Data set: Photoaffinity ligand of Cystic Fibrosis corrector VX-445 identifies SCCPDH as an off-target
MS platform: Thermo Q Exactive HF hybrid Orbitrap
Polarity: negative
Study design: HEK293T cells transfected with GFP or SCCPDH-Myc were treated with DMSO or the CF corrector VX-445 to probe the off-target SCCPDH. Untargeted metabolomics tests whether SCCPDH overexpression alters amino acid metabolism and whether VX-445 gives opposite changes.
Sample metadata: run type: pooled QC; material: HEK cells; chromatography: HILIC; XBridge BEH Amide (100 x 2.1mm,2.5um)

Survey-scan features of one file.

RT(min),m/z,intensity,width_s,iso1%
7.79,146.057,3.9e4,4,-
7.79,297.942,2.9e4,6,-
7.79,130.039,2.6e4,6,-
7.79,249.019,2.4e4,5,-
7.79,170.990,1.0e5,10,-
7.79,220.987,3.3e4,3,-
7.80,285.000,3.5e4,10,-
7.80,153.000,3.1e4,8,-
7.80,191.019,1.5e5,9,11
7.80,115.003,4.9e4,17,-
7.80,452.171,4.4e4,5,-
7.80,287.987,3.2e4,8,-
7.81,302.052,1.5e5,7,-
7.81,369.000,1.1e5,8,15
7.81,321.066,6.3e4,8,-
7.81,331.046,4.4e4,7,-
7.81,484.116,3.8e4,6,30
7.81,331.055,2.8e4,5,-
7.81,168.990,2.1e5,4,-
7.81,202.997,7.0e4,10,-
7.81,94.995,6.3e4,9,-
7.81,435.040,4.9e4,6,-
7.81,516.054,4.2e4,7,-
7.81,331.022,2.7e4,4,-
7.81,120.993,2.4e4,4,-
7.82,148.049,2.1e5,4,-
7.82,316.084,7.0e4,7,-
7.82,245.971,5.9e4,10,-
7.82,129.019,4.3e4,6,-
7.82,349.019,3.9e4,5,-
7.82,466.977,3.0e4,8,-
7.82,283.005,2.3e4,3,-
7.82,78.959,1.4e5,6,-
7.82,293.099,1.2e5,6,-
7.82,266.005,1.0e5,9,-
7.82,420.199,5.7e4,4,-
7.82,345.023,2.3e4,3,-
7.82,371.001,2.3e4,7,-
7.82,244.023,7.1e4,8,-
7.82,187.941,6.6e4,19,-
7.82,235.003,4.2e4,10,-
7.82,367.004,3.7e4,10,-
7.83,347.018,2.3e5,7,11
7.83,168.027,6.8e4,12,-
7.83,316.044,5.4e4,6,-
7.83,444.995,2.6e4,6,-
7.83,315.069,2.5e4,5,-
7.83,267.010,3.9e4,8,-
7.83,338.026,3.7e4,9,-
7.83,506.098,3.7e4,7,-
7.83,188.981,3.5e4,11,-
7.83,346.010,3.4e4,5,-
7.83,390.870,2.8e4,18,-
7.84,286.974,1.2e5,8,15
7.84,74.025,5.5e4,6,-
7.84,220.988,3.6e4,6,-
7.84,148.052,2.9e4,2,-
7.84,343.995,2.5e4,6,-
7.84,317.007,3.4e4,11,-
7.85,214.033,4.4e4,10,-
7.85,116.025,2.7e4,58,-
7.85,349.013,2.6e4,12,-
7.85,399.009,2.5e4,6,-
7.85,538.036,5.1e4,6,-
7.85,112.985,2.3e5,5,-
7.85,252.994,3.1e4,10,-
7.85,334.997,2.6e4,9,-
7.85,299.016,2.5e4,9,-
7.86,414.078,6.5e4,4,21
7.86,381.019,2.7e4,7,-
7.86,78.959,1.1e5,14,-
7.86,232.932,3.0e4,16,-
7.86,436.060,3.0e4,3,-
7.87,89.024,2.3e5,2,-
7.87,491.094,2.6e4,3,-
7.88,132.867,1.7e5,8,-
7.90,131.045,8.5e4,2,-
7.90,243.027,2.8e4,6,-
7.90,231.023,2.6e4,6,-
7.91,132.867,1.9e5,1,-
7.92,96.970,1.6e5,19,-
7.92,963.487,2.6e4,7,90
7.93,147.048,1.5e5,3,-
7.93,403.149,6.8e4,5,-
7.94,354.072,3.4e4,6,-
7.94,132.867,2.0e5,4,-
7.94,113.035,3.6e4,6,-
7.95,217.083,4.2e4,4,-
7.96,559.204,2.3e4,4,-
7.97,135.029,1.1e5,7,6
7.97,370.088,3.7e4,6,18
7.98,138.984,7.5e4,10,-
7.99,106.041,6.2e4,1,-
7.99,88.040,2.8e4,6,-
7.99,195.008,8.4e4,5,-
8.00,132.867,2.2e5,4,-
8.01,104.025,3.2e4,29,-
8.03,359.169,3.1e4,4,-
8.04,190.928,1.2e5,26,-
8.04,162.838,3.4e4,9,-
